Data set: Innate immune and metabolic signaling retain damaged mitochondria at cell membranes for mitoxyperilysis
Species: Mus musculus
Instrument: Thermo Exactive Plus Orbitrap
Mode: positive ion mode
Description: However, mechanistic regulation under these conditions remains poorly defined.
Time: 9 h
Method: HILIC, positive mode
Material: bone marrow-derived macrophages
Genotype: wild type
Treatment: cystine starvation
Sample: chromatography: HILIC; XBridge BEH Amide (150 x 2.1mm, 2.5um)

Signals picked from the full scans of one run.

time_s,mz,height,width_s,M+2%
14,238.227,2.9e5,58,-
24,74.079,4.9e5,24,-
24,74.113,2.8e5,9,-
26,125.083,1.8e6,40,-
26,124.050,4.5e5,14,-
33,125.082,9.1e5,14,-
33,312.289,8.5e5,14,-
38,211.199,3.1e5,40,-
47,124.076,1.1e6,14,-
49,125.084,2.0e6,16,-
49,112.050,2.0e6,16,-
49,94.052,1.0e6,23,-
49,113.071,8.3e5,19,-
49,111.066,4.3e5,16,-
49,150.085,3.9e5,19,-
49,124.123,3.8e5,21,-
49,86.084,3.2e5,19,-
52,99.074,5.1e5,21,-
59,312.289,1.2e6,9,-
61,74.113,5.0e5,12,-
63,124.050,6.7e5,26,-
70,153.077,2.7e5,70,-
73,138.066,9.5e5,70,-
73,154.097,4.2e5,70,-
73,124.123,3.7e5,26,-
73,100.050,3.2e5,91,-
73,61.048,2.8e5,46,-
75,124.050,7.3e5,14,-
75,101.066,4.0e5,25,-
77,312.289,1.6e6,28,-
77,74.080,4.2e5,56,-
77,295.262,4.2e5,44,-
77,237.221,2.3e5,98,-
80,110.071,9.3e5,46,-
80,150.102,7.1e5,70,-
80,119.081,6.1e5,28,-
80,166.108,5.1e5,44,-
80,69.045,3.7e5,51,-
80,160.074,3.0e5,25,-
82,139.074,3.2e6,49,-
82,98.047,1.9e6,35,-
82,124.076,1.3e6,49,-
82,68.049,1.1e6,46,-
82,156.077,7.9e5,74,-
82,149.095,6.9e5,70,-
82,95.024,4.6e5,46,-
82,162.090,3.9e5,28,-
82,97.063,3.7e5,33,-
82,74.113,3.7e5,30,-
82,86.084,3.3e5,46,-
82,190.108,3.2e5,37,-
82,165.113,3.0e5,39,-
82,108.068,2.8e5,65,-
82,140.058,2.8e5,53,-
82,140.118,2.3e5,56,-
82,95.085,2.3e5,49,-
84,179.092,3.3e6,74,-
84,161.082,1.8e6,44,-
84,269.247,1.4e6,74,-
84,202.108,1.3e6,100,-
84,74.060,8.0e5,46,-
84,137.082,7.3e5,49,-
84,72.044,4.6e5,42,-
84,433.330,2.9e5,35,-
84,151.098,2.8e5,30,-
84,329.158,2.7e5,109,-
84,326.268,2.4e5,23,-
87,99.079,1.1e6,25,-
87,95.060,6.1e5,70,-
87,265.252,5.5e5,98,-
87,96.068,4.4e5,25,-
87,79.029,3.3e5,42,-
87,112.087,2.5e5,46,-
89,124.050,7.9e5,23,-
89,74.113,3.7e5,30,-
101,109.076,2.2e5,16,-
103,107.060,1.8e6,42,-
103,96.055,4.9e5,49,-
103,74.113,4.1e5,19,-
103,124.123,3.0e5,14,-
112,74.113,4.2e5,9,-
112,124.074,3.8e5,21,-
117,112.050,2.6e6,9,-
117,107.060,2.3e6,9,-
117,176.105,2.2e6,23,-
117,98.047,2.0e6,9,-
117,122.071,1.8e6,9,-
117,68.050,1.7e6,9,-
117,136.087,1.6e6,21,-
117,135.079,1.6e6,14,-
117,165.077,1.4e6,9,-
117,94.052,1.2e6,9,-
117,138.066,1.1e6,9,-
117,120.056,1.1e6,9,-
117,74.060,1.1e6,9,-
117,113.071,9.7e5,9,-
117,145.122,9.3e5,9,-
117,243.170,9.0e5,23,-
117,126.066,8.1e5,9,-
117,156.077,8.1e5,9,-
